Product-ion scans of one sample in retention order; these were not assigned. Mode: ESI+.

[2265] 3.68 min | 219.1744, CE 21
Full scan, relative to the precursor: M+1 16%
69.066;4.3
219.174;100.0

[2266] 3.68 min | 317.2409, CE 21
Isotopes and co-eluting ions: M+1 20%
68.057;52.7
78.900;44.8
97.075;54.4
102.128;100.0
203.194;51.5

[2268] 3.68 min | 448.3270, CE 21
65.951;79.7
84.870;79.5
85.113;90.5
149.023;100.0
270.991;82.5
273.729;75.9
357.373;72.6

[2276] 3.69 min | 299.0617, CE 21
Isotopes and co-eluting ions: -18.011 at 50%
281.051;52.9
299.062;100.0

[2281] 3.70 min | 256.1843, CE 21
194.010;10.7
256.184;100.0

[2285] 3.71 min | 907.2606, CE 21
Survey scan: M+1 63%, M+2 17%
125.154;20.1
181.995;21.3
182.861;19.6
355.071;28.5
356.070;23.9
433.779;20.5
466.770;20.7
561.121;23.1
572.692;22.4
727.870;21.8
824.132;18.9
907.260;100.0

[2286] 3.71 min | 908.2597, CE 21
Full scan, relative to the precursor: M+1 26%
97.132;18.7
160.108;15.5
191.112;18.4
203.086;100.0
217.141;19.7
280.025;17.0
356.325;17.9
424.304;19.7
446.357;17.5
645.197;16.2
908.264;80.4

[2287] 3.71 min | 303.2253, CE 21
60.979;15.8
82.056;18.3
102.128;25.6
112.133;17.0
203.086;100.0
211.988;17.2

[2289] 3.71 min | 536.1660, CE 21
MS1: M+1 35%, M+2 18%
60.022;16.3
65.045;19.7
116.091;16.9
149.045;23.7
158.933;18.3
160.154;17.1
175.967;18.7
203.085;100.0
281.050;21.5
299.062;36.1
413.232;17.8
536.165;46.7

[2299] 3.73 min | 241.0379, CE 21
66.925;32.2
102.128;100.0
135.886;36.1
184.885;34.4
191.179;45.1
202.889;37.2

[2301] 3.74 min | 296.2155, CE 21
84.909;6.3
125.107;19.9
203.085;35.9
207.186;47.9
281.052;14.9
296.216;100.0

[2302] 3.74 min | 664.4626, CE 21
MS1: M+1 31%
80.923;17.4
89.060;18.3
101.127;18.3
105.891;16.6
126.960;18.6
133.086;26.0
182.094;17.5
202.090;26.9
236.047;17.0
295.083;17.3
507.793;16.4
512.433;17.4
530.329;17.8
664.463;100.0

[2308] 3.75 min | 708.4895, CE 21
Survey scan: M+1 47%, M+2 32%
99.733;23.6
147.233;26.5
180.455;23.0
215.701;21.8
252.535;23.1
324.572;22.4
328.108;24.4
702.188;25.2
708.488;100.0

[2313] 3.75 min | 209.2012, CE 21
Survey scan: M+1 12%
69.077;2.2
126.934;2.0
149.023;3.0
187.037;2.0
191.180;2.9
199.207;2.1
202.090;3.4
209.201;100.0

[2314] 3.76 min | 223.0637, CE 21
88.974;3.4
149.023;6.9
185.773;3.5
203.085;19.1
207.032;10.1
223.064;100.0

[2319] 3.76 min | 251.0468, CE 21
98.984;15.1
118.012;14.0
137.015;13.5
194.914;13.0
203.085;100.0
223.074;14.5
251.047;99.3

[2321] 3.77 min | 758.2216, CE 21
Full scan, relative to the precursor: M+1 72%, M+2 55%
149.045;7.3
221.084;6.3
225.043;6.0
239.095;6.0
281.052;10.9
285.009;3.1
299.062;29.3
341.018;5.9
355.070;10.1
359.028;16.0
415.037;12.9
429.089;10.9
503.108;12.2
758.221;100.0

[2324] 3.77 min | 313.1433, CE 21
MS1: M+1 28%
58.903;18.8
71.054;18.1
91.055;21.4
137.952;20.8
188.884;16.7
244.872;18.1
281.051;42.8
299.062;100.0

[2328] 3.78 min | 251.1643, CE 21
59.049;17.6
223.075;15.4
242.066;13.8
251.164;100.0

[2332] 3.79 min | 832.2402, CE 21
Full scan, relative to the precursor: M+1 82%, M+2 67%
123.094;6.4
130.079;6.1
239.094;12.1
263.791;6.8
281.051;12.1
299.060;12.0
355.069;55.1
359.029;12.6
415.037;8.7
415.668;6.6
429.090;7.7
479.240;6.9
734.830;6.2
832.241;100.0

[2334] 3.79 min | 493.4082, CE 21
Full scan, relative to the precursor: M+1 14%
102.128;23.7
132.979;8.5
151.017;9.1
184.073;100.0
185.091;9.1
203.085;50.7
326.101;10.0
447.135;10.8
455.032;7.7

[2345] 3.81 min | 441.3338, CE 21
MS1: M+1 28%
54.066;7.3
77.963;6.3
143.165;8.2
195.197;6.6
240.891;6.2
297.280;7.5
441.334;100.0

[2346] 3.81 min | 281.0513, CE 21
77.892;11.8
161.981;14.8
202.186;15.2
203.085;70.5
265.216;13.3
281.051;100.0

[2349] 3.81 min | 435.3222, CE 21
77.082;100.0
161.073;65.4
355.188;67.9
380.003;68.0

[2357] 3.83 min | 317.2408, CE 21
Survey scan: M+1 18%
102.128;54.1
203.085;100.0
264.092;18.4

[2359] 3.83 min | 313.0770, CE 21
61.031;15.3
81.992;15.6
124.887;13.6
281.051;39.1
295.921;18.3
297.050;18.3
299.062;100.0

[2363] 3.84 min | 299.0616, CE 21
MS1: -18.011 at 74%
54.069;19.3
115.080;18.1
281.051;37.7
299.062;100.0

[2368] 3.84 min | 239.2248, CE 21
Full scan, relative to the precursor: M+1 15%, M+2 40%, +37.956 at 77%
64.062;12.6
66.970;12.3
102.128;100.0
107.974;14.2
115.057;15.1
142.825;12.9
233.792;14.3

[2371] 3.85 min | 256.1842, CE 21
88.076;4.5
194.009;12.7
256.184;100.0

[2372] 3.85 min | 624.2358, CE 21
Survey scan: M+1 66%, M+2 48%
202.077;100.0
203.085;27.4
221.084;22.8
238.131;15.1
239.095;23.9
295.104;19.2
322.239;15.5
370.256;15.9
426.360;16.0
463.359;13.9
491.053;14.8
624.235;51.5

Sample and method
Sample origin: Homo sapiens; human cytomegalovirus
Mass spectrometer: Thermo Orbitrap Exploris 240
Method: positive mode, reversed phase C18
Strain: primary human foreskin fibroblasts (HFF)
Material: cultured primary fibroblast cells
Time: 72 hours post infection
Dose: 100 ug/mL
Treatment: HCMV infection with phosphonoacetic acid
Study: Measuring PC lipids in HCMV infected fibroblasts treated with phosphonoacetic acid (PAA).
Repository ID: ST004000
